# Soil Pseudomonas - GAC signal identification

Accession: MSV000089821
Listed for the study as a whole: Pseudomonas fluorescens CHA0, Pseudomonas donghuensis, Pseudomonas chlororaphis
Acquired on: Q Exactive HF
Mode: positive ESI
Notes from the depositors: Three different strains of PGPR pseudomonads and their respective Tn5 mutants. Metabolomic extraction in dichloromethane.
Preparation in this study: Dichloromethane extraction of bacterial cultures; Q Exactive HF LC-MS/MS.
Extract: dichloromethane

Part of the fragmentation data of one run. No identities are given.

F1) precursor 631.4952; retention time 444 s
[
53.9762 / 3
57.0705 / 6
74.0971 / 12
152.8511 / 3
160.9794 / 3
237.0660 / 5
282.1584 / 4
293.1273 / 100
303.3425 / 3
306.1243 / 6
312.3699 / 3
362.1867 / 22
418.2500 / 33
474.3120 / 72
530.3750 / 32
586.4362 / 12
]

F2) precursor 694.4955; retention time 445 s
[
57.0705 / 14
74.0969 / 100
161.2114 / 3
303.3308 / 5
341.0919 / 4
397.1562 / 3
453.2184 / 9
509.2789 / 4
]

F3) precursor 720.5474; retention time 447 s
[
57.0705 / 10
71.9509 / 2
74.0969 / 45
133.8286 / 2
157.2004 / 2
225.0975 / 2
347.1761 / 3
367.1438 / 4
384.7769 / 2
403.2412 / 4
423.2073 / 17
429.1604 / 2
479.2702 / 41
535.3332 / 100
535.4141 / 2
591.2983 / 2
591.3961 / 38
647.4563 / 23
]

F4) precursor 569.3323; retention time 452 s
[
74.0969 / 14
240.9830 / 81
254.9619 / 100
254.9980 / 23
256.9776 / 34
258.9929 / 13
268.9776 / 14
270.9926 / 17
272.9733 / 15
273.0091 / 8
274.9885 / 24
323.0613 / 56
325.0785 / 11
337.0388 / 10
339.0544 / 17
405.1390 / 51
407.1524 / 12
487.2177 / 12
]

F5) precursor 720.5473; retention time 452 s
[
57.0705 / 14
74.0970 / 52
129.0945 / 4
136.0752 / 4
156.0730 / 4
177.1095 / 5
224.9032 / 6
367.1447 / 7
423.2074 / 17
479.2683 / 43
535.3327 / 100
591.3908 / 38
647.4554 / 22
661.8140 / 5
]

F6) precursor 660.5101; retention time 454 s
[
57.0705 / 14
74.0969 / 100
222.8361 / 2
251.0463 / 12
307.1086 / 13
363.1713 / 23
419.2347 / 8
475.3034 / 2
]

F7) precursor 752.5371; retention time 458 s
[
57.0706 / 19
74.0970 / 100
273.2680 / 5
343.0715 / 4
399.1345 / 8
455.1996 / 6
511.2597 / 10
567.3249 / 5
623.3871 / 5
]

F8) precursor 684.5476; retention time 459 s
[
57.0705 / 16
74.0970 / 100
126.0176 / 3
303.3267 / 8
345.6528 / 3
347.9265 / 4
387.2078 / 6
443.2709 / 21
499.3329 / 39
555.3956 / 58
611.4573 / 20
]

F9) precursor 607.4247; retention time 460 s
[
57.0703 / 5
286.8618 / 5
378.7856 / 5
383.1396 / 12
439.2028 / 22
491.1099 / 5
495.2645 / 40
551.3282 / 9
607.4255 / 100
]

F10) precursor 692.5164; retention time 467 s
[
55.0106 / 4
57.0707 / 5
74.0967 / 6
90.9767 / 10
131.9654 / 5
158.9631 / 6
165.9108 / 5
226.9511 / 7
423.2064 / 13
479.2682 / 35
535.3334 / 100
591.3948 / 27
594.5433 / 7
]

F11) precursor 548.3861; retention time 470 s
[
57.0705 / 14
74.0969 / 100
120.9980 / 7
303.3415 / 11
329.7528 / 7
]

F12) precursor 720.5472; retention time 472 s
[
57.0705 / 14
74.0969 / 98
126.9165 / 4
223.7815 / 8
300.0294 / 5
385.2255 / 7
416.1424 / 5
416.2124 / 5
423.2053 / 16
479.2715 / 36
535.3321 / 100
537.1028 / 5
591.3981 / 35
647.4537 / 11
]

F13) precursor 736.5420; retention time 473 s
[
57.0705 / 15
74.0969 / 100
191.2113 / 4
303.3280 / 7
383.1413 / 6
439.2028 / 7
495.2610 / 12
551.3256 / 8
607.3867 / 6
661.7969 / 4
]

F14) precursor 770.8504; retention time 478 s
[
90.9770 / 59
158.9640 / 60
226.9513 / 100
339.6809 / 4
362.9270 / 11
]

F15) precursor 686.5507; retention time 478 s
[
57.0706 / 35
74.0970 / 100
78.9888 / 5
239.1046 / 6
277.0857 / 7
295.1703 / 6
303.3460 / 9
305.0513 / 5
333.1460 / 8
389.2097 / 11
445.2675 / 6
592.8994 / 5
639.6048 / 5
]

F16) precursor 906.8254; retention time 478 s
[
69.1001 / 2
74.0561 / 3
90.9771 / 47
158.9640 / 53
163.0021 / 2
223.2652 / 7
226.9512 / 100
330.0626 / 3
362.9273 / 17
397.9639 / 3
430.9117 / 6
438.1524 / 3
871.1897 / 3
]

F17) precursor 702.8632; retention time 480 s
[
74.0970 / 2
90.9770 / 67
158.9640 / 59
226.9512 / 100
294.9390 / 3
303.3231 / 2
362.9264 / 6
]

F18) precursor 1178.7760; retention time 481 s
[
90.9770 / 33
158.9640 / 41
191.8344 / 2
221.9992 / 5
226.9251 / 4
226.9512 / 100
248.0399 / 2
294.9370 / 5
362.9253 / 30
430.9137 / 29
498.8975 / 7
566.8867 / 5
634.8768 / 2
702.8638 / 3
]

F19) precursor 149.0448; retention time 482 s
[
73.0473 / 42
91.0578 / 100
93.0368 / 50
121.0282 / 55
149.0446 / 54
]

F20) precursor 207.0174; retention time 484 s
[
69.9873 / 1
74.9381 / 1
80.9485 / 3
83.0606 / 1
84.9456 / 2
102.9563 / 2
115.9642 / 100
116.9722 / 7
124.0868 / 3
133.9747 / 52
142.9746 / 2
148.0860 / 3
156.9902 / 3
165.1144 / 6
165.1275 / 1
165.9907 / 3
166.0966 / 2
184.0014 / 14
]

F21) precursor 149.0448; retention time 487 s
[
73.0471 / 48
75.0267 / 23
91.0577 / 100
93.0367 / 54
93.0541 / 15
121.0281 / 50
149.0447 / 51
]

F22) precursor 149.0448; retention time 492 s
[
65.0393 / 20
73.0474 / 40
75.0269 / 26
91.0578 / 100
93.0367 / 37
102.9964 / 12
121.0286 / 43
121.9665 / 19
131.9745 / 12
149.0450 / 51
]

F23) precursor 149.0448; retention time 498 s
[
65.0391 / 25
73.0475 / 70
75.0267 / 28
91.0579 / 100
93.0367 / 61
121.0284 / 56
121.0386 / 22
136.0005 / 16
149.0446 / 62
]

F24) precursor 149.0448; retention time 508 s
[
65.0391 / 19
73.0473 / 47
75.0264 / 26
90.9320 / 13
91.0578 / 100
93.0368 / 49
107.9060 / 26
115.9695 / 32
116.9659 / 16
121.0284 / 42
121.0391 / 12
149.0439 / 74
]

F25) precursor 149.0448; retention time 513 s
[
73.0472 / 51
75.0267 / 22
91.0578 / 100
93.0369 / 40
114.0195 / 11
115.9702 / 34
116.9666 / 11
121.0283 / 44
121.0376 / 12
149.0441 / 59
]

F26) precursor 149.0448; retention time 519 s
[
67.0018 / 9
73.0472 / 33
75.0265 / 23
91.0578 / 100
93.0369 / 64
107.9060 / 15
115.9701 / 39
116.9654 / 19
121.0286 / 31
121.0658 / 14
138.9857 / 20
149.0455 / 59
]

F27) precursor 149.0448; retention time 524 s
[
73.0474 / 53
75.0267 / 24
75.0394 / 9
91.0577 / 100
93.0371 / 49
107.9064 / 20
115.9700 / 32
121.0285 / 34
149.0449 / 49
]

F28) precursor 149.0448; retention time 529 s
[
65.0391 / 16
70.8983 / 11
73.0472 / 45
75.0267 / 36
91.0579 / 100
93.0372 / 54
107.9062 / 11
115.9701 / 21
121.0283 / 40
121.0379 / 10
138.9853 / 12
147.1104 / 11
149.0447 / 51
]

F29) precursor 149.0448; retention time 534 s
[
73.0474 / 49
75.0267 / 26
91.0578 / 100
93.0372 / 59
107.9058 / 19
113.9641 / 15
115.9701 / 20
121.0286 / 43
131.9623 / 10
133.1642 / 10
143.9273 / 14
149.0449 / 63
]

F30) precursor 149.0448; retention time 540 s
[
52.9875 / 9
73.0474 / 43
75.0266 / 29
91.0579 / 100
93.0373 / 41
107.9055 / 10
115.9699 / 17
116.9661 / 16
121.0283 / 23
138.9860 / 12
143.9274 / 10
143.9774 / 11
149.0443 / 45
]

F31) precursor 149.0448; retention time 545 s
[
65.0390 / 12
73.0472 / 32
75.0267 / 22
91.0580 / 100
93.0371 / 44
115.9702 / 10
121.0285 / 27
149.0448 / 47
]

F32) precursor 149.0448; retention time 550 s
[
65.0393 / 13
73.0472 / 34
75.0266 / 25
91.0578 / 100
93.0372 / 51
107.9068 / 10
115.9702 / 29
121.0283 / 36
138.9862 / 10
149.0451 / 48
]

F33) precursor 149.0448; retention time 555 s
[
65.0391 / 9
73.0471 / 24
75.0266 / 21
91.0579 / 100
93.0373 / 38
115.9699 / 19
116.9662 / 11
121.0284 / 22
121.0379 / 7
121.0645 / 9
149.0447 / 48
]

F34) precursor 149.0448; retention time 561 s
[
73.0473 / 43
75.0266 / 26
91.0578 / 100
93.0372 / 54
115.9700 / 9
121.0286 / 29
149.0448 / 57
]

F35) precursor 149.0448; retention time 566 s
[
65.0390 / 11
73.0474 / 39
75.0266 / 20
91.0578 / 100
93.0370 / 47
107.9057 / 9
108.8689 / 7
115.9703 / 20
116.9658 / 9
121.0284 / 22
133.0136 / 9
143.9274 / 10
149.0446 / 49
]

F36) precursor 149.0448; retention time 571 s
[
73.0473 / 42
75.0266 / 20
91.0578 / 100
93.0369 / 51
96.9986 / 7
107.9057 / 10
115.9702 / 12
121.0285 / 26
121.0649 / 14
149.0446 / 41
]

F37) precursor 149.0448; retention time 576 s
[
65.0251 / 7
73.0431 / 8
73.0474 / 36
75.0268 / 22
91.0577 / 100
93.0371 / 50
115.9698 / 15
116.9661 / 14
121.0285 / 19
131.0322 / 7
149.0448 / 57
]

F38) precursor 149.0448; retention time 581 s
[
65.0388 / 10
73.0472 / 34
75.0267 / 19
91.0578 / 100
93.0370 / 44
113.8757 / 7
115.9700 / 9
121.0283 / 20
121.0382 / 8
136.0019 / 8
138.9858 / 8
149.0443 / 54
]

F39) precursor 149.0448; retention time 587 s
[
65.0390 / 10
73.0472 / 31
75.0266 / 22
91.0578 / 100
93.0371 / 42
93.0706 / 8
107.9065 / 10
115.9701 / 16
116.9664 / 11
121.0286 / 34
126.9875 / 8
133.0143 / 7
138.9867 / 12
149.0449 / 49
]

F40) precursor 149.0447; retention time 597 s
[
73.0472 / 36
75.0267 / 27
91.0577 / 100
93.0372 / 52
121.0285 / 32
131.0328 / 8
138.9415 / 7
149.0448 / 47
]

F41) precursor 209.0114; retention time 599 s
[
78.9424 / 21
91.0575 / 37
167.0548 / 27
207.0332 / 46
209.0117 / 100
]
